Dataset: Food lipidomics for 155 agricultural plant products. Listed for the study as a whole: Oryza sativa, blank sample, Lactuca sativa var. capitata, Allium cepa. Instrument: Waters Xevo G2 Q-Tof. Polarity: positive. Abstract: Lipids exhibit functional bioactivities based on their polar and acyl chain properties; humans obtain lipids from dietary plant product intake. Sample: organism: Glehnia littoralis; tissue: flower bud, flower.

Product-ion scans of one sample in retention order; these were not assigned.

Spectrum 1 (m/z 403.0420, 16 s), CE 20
|mass/charge|Abund|
|:-:|:-:|
|114.0966|22|
|133.0611|100|
|167.0647|94|
|196.9679|17|
|257.0798|20|
|279.2647|36|

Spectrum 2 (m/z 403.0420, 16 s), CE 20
|mass/charge|Abund|
|:-:|:-:|
|137.0640|52|
|138.0949|29|
|185.0921|30|
|189.1270|100|
|202.0162|32|
|279.0997|30|

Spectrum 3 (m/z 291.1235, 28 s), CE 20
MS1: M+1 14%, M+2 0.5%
|mass/charge|Abund|
|:-:|:-:|
|121.0287|16|
|159.0351|8|
|161.0567|7|
|175.0439|15|
|176.0414|32|
|189.0520|56|
|219.0644|100|
|220.0596|12|
|220.0750|7|
|231.0391|7|

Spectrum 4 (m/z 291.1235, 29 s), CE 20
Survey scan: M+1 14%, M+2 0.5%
|mass/charge|Abund|
|:-:|:-:|
|105.0724|14|
|121.0244|27|
|147.0453|25|
|149.0547|18|
|189.0567|100|
|190.0711|12|
|204.0359|37|
|207.0709|16|
|219.0705|93|
|220.0649|18|

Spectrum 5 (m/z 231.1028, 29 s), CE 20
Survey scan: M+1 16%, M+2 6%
|mass/charge|Abund|
|:-:|:-:|
|114.9435|8|
|147.0486|53|
|148.0502|10|
|163.0416|8|
|174.0253|10|
|175.0409|100|
|175.0495|29|
|188.0374|25|
|217.0394|8|
|218.0239|94|

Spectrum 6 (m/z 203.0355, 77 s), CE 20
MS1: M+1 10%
|mass/charge|Abund|
|:-:|:-:|
|129.0342|8|
|147.0466|100|
|148.0479|7|
|157.0276|4|
|203.0350|21|

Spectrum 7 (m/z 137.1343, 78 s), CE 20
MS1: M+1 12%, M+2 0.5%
|mass/charge|Abund|
|:-:|:-:|
|107.0913|68|
|115.0565|71|
|115.0627|100|
|137.1349|89|

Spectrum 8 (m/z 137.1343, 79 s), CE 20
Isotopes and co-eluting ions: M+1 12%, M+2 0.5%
|mass/charge|Abund|
|:-:|:-:|
|107.0811|100|
|109.0996|58|

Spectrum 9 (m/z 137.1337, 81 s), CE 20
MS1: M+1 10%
|mass/charge|Abund|
|:-:|:-:|
|107.0937|46|
|137.1355|100|

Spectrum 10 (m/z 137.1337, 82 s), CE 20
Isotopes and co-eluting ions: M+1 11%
|mass/charge|Abund|
|:-:|:-:|
|137.1291|66|
|137.1382|100|

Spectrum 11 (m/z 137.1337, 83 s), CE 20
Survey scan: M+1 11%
|mass/charge|Abund|
|:-:|:-:|
|110.0838|100|
|137.1326|96|

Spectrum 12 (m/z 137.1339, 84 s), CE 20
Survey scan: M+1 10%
|mass/charge|Abund|
|:-:|:-:|
|109.0819|100|
|121.0834|92|

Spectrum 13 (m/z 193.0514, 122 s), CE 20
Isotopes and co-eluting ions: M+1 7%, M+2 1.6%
|mass/charge|Abund|
|:-:|:-:|
|122.0269|29|
|122.0374|51|
|123.0462|46|
|133.0286|100|
|137.0605|22|
|139.0705|7|
|169.0856|14|
|178.0188|16|
|179.0406|6|
|193.0499|23|

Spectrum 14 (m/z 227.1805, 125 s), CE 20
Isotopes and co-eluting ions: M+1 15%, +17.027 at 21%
|mass/charge|Abund|
|:-:|:-:|
|117.0680|59|
|128.0675|63|
|129.0698|100|
|130.0836|35|
|132.0967|27|
|141.0701|54|
|142.0753|47|
|142.0853|31|
|143.0879|28|
|145.0698|41|

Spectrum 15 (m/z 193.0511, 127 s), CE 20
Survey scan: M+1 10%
|mass/charge|Abund|
|:-:|:-:|
|105.0322|10|
|117.0317|15|
|122.0361|36|
|133.0266|54|
|133.0336|100|
|134.0370|9|
|137.0612|13|
|137.0696|17|
|150.0380|35|
|178.0158|19|

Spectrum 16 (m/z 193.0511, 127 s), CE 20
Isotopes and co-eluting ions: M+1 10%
|mass/charge|Abund|
|:-:|:-:|
|121.0257|81|
|122.0350|78|
|133.0288|62|
|133.0379|37|
|134.0414|57|
|135.0975|35|
|152.0517|34|
|178.0238|100|
|179.0262|57|
|193.0500|78|

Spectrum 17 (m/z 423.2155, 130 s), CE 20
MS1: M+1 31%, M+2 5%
|mass/charge|Abund|
|:-:|:-:|
|145.0289|4|
|163.0382|5|
|173.0253|46|
|174.0282|5|
|203.0363|7|
|219.0300|100|
|220.0336|14|

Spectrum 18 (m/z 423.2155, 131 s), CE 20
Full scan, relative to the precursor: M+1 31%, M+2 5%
|mass/charge|Abund|
|:-:|:-:|
|145.0275|5|
|173.0249|48|
|174.0280|7|
|203.0370|8|
|219.0301|100|
|220.0343|12|

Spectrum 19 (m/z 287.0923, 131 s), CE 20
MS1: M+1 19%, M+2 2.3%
|mass/charge|Abund|
|:-:|:-:|
|117.0337|9|
|121.0323|10|
|129.0690|33|
|135.0492|20|
|145.0286|25|
|145.0355|30|
|163.0407|26|
|173.0239|100|
|219.0333|72|
|220.0401|10|

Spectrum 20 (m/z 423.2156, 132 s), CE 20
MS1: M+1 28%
|mass/charge|Abund|
|:-:|:-:|
|173.0254|48|
|174.0280|5|
|203.0352|10|
|219.0298|100|
|220.0337|14|

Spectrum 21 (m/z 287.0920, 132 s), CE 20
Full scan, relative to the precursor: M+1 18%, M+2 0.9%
|mass/charge|Abund|
|:-:|:-:|
|106.0390|6|
|145.0302|16|
|163.0490|18|
|173.0264|100|
|174.0265|7|
|185.0646|8|
|201.0064|10|
|218.0223|9|
|219.0278|49|
|231.0273|7|

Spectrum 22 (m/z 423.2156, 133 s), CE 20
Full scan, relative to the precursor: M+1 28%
|mass/charge|Abund|
|:-:|:-:|
|145.0268|4|
|173.0244|23|
|203.0356|16|
|219.0289|100|
|220.0334|6|

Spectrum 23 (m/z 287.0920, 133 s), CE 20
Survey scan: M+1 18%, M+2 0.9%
|mass/charge|Abund|
|:-:|:-:|
|119.0848|17|
|131.0831|15|
|145.0296|21|
|147.0505|23|
|158.0138|16|
|173.0219|100|
|173.0312|93|
|217.9700|14|
|219.0356|47|
|230.1157|32|

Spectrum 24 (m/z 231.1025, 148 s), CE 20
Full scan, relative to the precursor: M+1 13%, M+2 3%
|mass/charge|Abund|
|:-:|:-:|
|107.0534|60|
|119.0328|5|
|119.0445|10|
|119.0539|47|
|121.0814|4|
|163.0385|100|
|164.0438|16|
|164.0530|6|

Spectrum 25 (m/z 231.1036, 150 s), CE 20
|mass/charge|Abund|
|:-:|:-:|
|107.0482|14|
|107.0572|5|
|119.0518|8|
|157.0619|6|
|163.0290|100|
|163.0457|29|

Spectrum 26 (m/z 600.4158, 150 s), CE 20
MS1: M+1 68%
|mass/charge|Abund|
|:-:|:-:|
|143.0839|77|
|159.1143|100|
|165.0876|85|
|183.1192|90|
|233.1522|88|
|248.1749|78|
|263.1788|70|
|265.1993|72|
|316.2426|78|
|505.3336|83|

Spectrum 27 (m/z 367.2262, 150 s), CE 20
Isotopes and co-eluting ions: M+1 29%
|mass/charge|Abund|
|:-:|:-:|
|107.0480|14|
|119.0507|7|
|163.0380|100|
|164.0397|20|
|367.2289|14|

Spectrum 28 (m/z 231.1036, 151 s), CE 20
|mass/charge|Abund|
|:-:|:-:|
|107.0470|22|
|119.0470|26|
|119.0552|19|
|163.0357|100|
|163.0468|68|
|206.1112|26|

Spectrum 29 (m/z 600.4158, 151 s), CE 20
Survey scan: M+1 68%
|mass/charge|Abund|
|:-:|:-:|
|148.1200|32|
|161.0958|31|
|171.1130|51|
|199.1481|46|
|221.1408|54|
|221.1535|48|
|233.1582|38|
|247.1391|99|
|503.3547|100|
|582.4152|47|

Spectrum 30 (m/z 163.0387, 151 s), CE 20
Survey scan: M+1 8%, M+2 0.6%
|mass/charge|Abund|
|:-:|:-:|
|103.0509|14|
|107.0468|100|
|107.0544|26|
|143.1217|10|
